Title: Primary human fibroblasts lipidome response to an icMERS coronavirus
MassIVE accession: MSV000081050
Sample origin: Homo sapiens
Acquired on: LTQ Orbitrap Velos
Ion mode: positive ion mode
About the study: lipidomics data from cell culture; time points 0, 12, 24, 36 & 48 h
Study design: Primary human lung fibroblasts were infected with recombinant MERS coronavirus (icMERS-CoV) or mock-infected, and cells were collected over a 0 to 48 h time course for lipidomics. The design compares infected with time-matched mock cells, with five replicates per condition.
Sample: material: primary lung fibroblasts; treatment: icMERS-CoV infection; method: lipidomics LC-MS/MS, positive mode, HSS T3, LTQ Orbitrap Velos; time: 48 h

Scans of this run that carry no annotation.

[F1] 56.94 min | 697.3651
599.6644;100
572.6157;15
573.7339;12
577.6545;12
311.2939;9
679.9343;8
323.3546;8
654.7887;7
680.6407;7
653.6839;4
688.8436;4
571.8304;3
667.2217;3
186.1297;2
538.7668;2
556.6698;2
574.7080;2
424.4836;2

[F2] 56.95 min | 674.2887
674.2881;100
311.2577;80
364.2593;13
339.3212;4
665.8108;4
135.1183;4
95.0848;4
516.9046;3
302.9638;3
316.2289;3
310.2891;3
617.1550;3
670.2423;3
94.0892;3
193.9855;3

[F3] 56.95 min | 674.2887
364.3058;100
656.6448;27
311.3157;18
657.5229;17
655.9700;9
392.4685;4
362.3116;4
336.1941;4
390.4211;3
638.6529;3
298.2965;2
615.6052;2
296.1490;2
533.4518;2
430.7349;1
618.5222;1
344.1030;1
564.8687;1

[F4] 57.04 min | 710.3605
585.6769;100
586.7255;90
184.0149;17
692.7355;17
667.7949;16
185.0638;13
385.4325;13
652.7410;11
693.7642;11
350.3674;10
654.7475;9
675.5966;9
612.7188;8
563.6282;8
634.9152;8
691.6902;7
665.7555;6
651.9108;6

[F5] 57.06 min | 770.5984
184.0425;100
185.0084;20
710.6180;14
711.6613;8
186.0259;5
586.5906;3
727.6653;2
629.6655;2
709.6710;2
587.6685;1

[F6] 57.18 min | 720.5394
183.9935;100
579.6024;89
184.9620;18
578.6605;18
577.5954;8
185.9816;4

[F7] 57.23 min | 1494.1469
760.6310;100
734.6370;89
774.6591;14
748.6932;13
917.7119;6
1435.1425;6
943.7142;6
735.6060;3
761.6334;3
845.7677;1
819.7916;1

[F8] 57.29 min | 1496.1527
761.7457;100
735.7427;87
734.7178;61
760.7523;56
762.7266;50
736.7168;42
775.7410;13
749.7277;13
1437.2224;10
748.7294;8
774.7274;8
750.7417;7
776.8283;7
918.7964;7
944.8212;6
919.7791;4
945.7812;4
943.7389;3

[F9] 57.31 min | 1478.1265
718.7358;100
760.6942;74
774.7672;15
744.7300;14
732.7516;13
943.7761;10
734.6948;10
718.0772;7
1419.1566;7
901.8271;3
758.7162;2
761.7988;2
748.7759;2
716.8014;1
743.8665;1
803.9211;1
719.6724;1
845.9016;1

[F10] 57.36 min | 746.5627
184.0264;100
605.6605;82
604.6982;30
603.6800;9
185.0368;6
606.3576;2
186.0331;1
703.7200;1

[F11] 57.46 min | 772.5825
184.0098;100
729.6068;18
631.6565;11
630.7029;8
713.5579;5
629.6735;3
184.8732;2
649.7366;2
628.6580;1

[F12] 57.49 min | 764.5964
184.0733;100
185.0768;43
186.0776;42
124.9997;10
187.0812;9
127.0040;3
98.9840;2
126.0030;1
188.0822;1
104.1068;1

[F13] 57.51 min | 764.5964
184.0135;100
185.0226;54
186.0411;51
378.4021;9
187.0224;9
705.6901;5
746.6772;4
623.6736;3
387.3873;2
721.6511;2
188.1259;1
480.5431;1

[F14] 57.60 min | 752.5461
611.6511;100
365.3113;61
364.3185;46
393.3564;35
392.3602;33
734.6639;31
366.3178;30
388.3516;21
394.3411;21
389.3619;18
390.3390;17
387.3558;11
360.4117;9
361.3275;7
391.3363;7
359.3097;6
363.3182;6
693.5956;3

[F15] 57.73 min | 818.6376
760.7217;100
184.0043;63
633.6920;48
759.6312;40
677.5897;26
758.7136;7
552.4631;6
632.8668;4
635.6871;3
775.7826;3
720.6842;2
634.7911;2
722.1915;2
613.5659;1
508.5688;1
761.4503;1

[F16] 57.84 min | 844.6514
659.7328;100
786.7372;65
703.6852;45
785.7318;33
184.0147;20
659.0589;11
826.9167;10
784.6375;7
661.6801;3
504.5060;2
657.7282;2
690.6982;2
704.4094;1
588.4553;1
660.7261;1
184.8488;1
801.5266;1
478.4568;1

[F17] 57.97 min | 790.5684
184.0732;100
649.5163;50
185.0767;36
186.0775;29
164.0081;17
747.4925;14
627.5339;10
120.9659;7
731.4966;5
187.0812;4
341.3050;2
124.9996;2
667.5262;2
463.2220;2
607.5078;1
146.9814;1
443.2531;1

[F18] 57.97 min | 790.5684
747.5637;100
649.6089;98
184.0026;93
605.6280;35
184.9745;34
731.5697;31
185.9928;25
667.6245;6
186.9913;5
506.4734;2
507.5248;2
627.5929;2
525.4139;2
505.5673;1
609.6650;1
606.5880;1

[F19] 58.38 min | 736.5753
184.0732;100
185.0767;24
186.0776;10
736.5650;6
267.2868;3
266.2837;3
124.9998;2

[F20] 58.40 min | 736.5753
184.0128;100
185.0081;26
186.0114;10
266.2788;3

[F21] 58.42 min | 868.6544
184.0730;100
685.4152;42
683.5963;13
504.3463;11
207.9969;8
319.0026;4
124.9993;4
395.3820;3
507.3694;3
126.0397;3
628.8566;3
342.8807;3
348.7892;3
602.3963;3
642.6215;3
283.2882;3
241.9753;3
325.2701;3

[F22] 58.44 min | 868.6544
683.7586;100
810.7692;58
809.6782;19
685.5995;16
808.7794;12
586.5980;9
504.5723;7
783.7822;7
850.8987;6
184.0564;5
822.8847;4
686.7481;3
825.8694;3
684.5988;2
603.7960;2
682.7382;2
612.5079;2
782.0465;2

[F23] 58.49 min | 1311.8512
760.8779;100
604.8137;99
1294.2540;67
1149.6300;58
1091.0568;55
929.0292;52
1029.7855;50
1108.9912;50
947.0858;32
826.0484;30
1056.7097;28
784.8726;28
1055.7427;28
1238.7903;27
1229.3936;27
675.9061;24
1028.3258;22
924.6413;21

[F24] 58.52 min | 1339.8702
787.8362;100
973.7327;68
760.8000;57
1309.8103;52
786.6447;40
633.1656;35
1210.6202;31
1137.1268;29
1295.2242;28
1322.0823;27
972.9899;26
954.8737;25
630.6650;18
1189.3052;17
1117.8126;17
815.6036;16
612.7869;13
1075.8993;11

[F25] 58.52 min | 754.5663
390.3085;100
391.3116;77
389.3051;49
164.0083;32
613.5142;30
591.5350;21
711.4932;18
365.2649;15
364.2616;13
184.0733;12
120.9660;10
146.9817;10
571.4664;9
695.5048;7
366.2668;7
266.2838;5
267.2878;5
549.4773;3

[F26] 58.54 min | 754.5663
365.3022;100
364.3083;80
366.2915;47
390.3654;45
391.3538;34
736.6832;32
389.3638;23
613.6480;20
695.6014;16
711.5931;14
735.6810;6
267.2650;4
266.2730;4
392.3037;3
694.6965;2
571.5594;2
268.2879;1

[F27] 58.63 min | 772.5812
631.6674;100
184.0132;45
630.6976;28
629.6970;9
712.5679;3
713.5835;3
729.5975;2
185.0170;2
603.7076;1

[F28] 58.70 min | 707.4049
351.4326;100
184.0311;95
690.4094;51
322.0862;35
333.3845;27
184.9784;10
689.1760;8
688.0660;3
350.3151;3
371.1675;2
566.6954;2
366.3398;2
561.7217;1
583.6135;1
468.5110;1
181.1820;1

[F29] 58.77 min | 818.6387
633.6860;100
183.9898;30
760.7017;20
759.6344;19
677.6430;16
775.7540;10
504.4968;6
676.7814;3
695.6553;3
758.5560;2
775.0625;2
800.8098;2
552.5505;2
505.5411;2
720.5583;2
478.5045;1
399.2586;1

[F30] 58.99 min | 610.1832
355.0698;100
221.0842;30
285.0095;24
281.0510;17
299.0616;16
149.0447;15
400.9843;14
239.0949;12
415.0365;11
266.9988;8
418.9949;6
344.9763;4
147.0655;3
167.0553;3
225.0428;2
489.0556;2
326.9656;2
373.0808;1
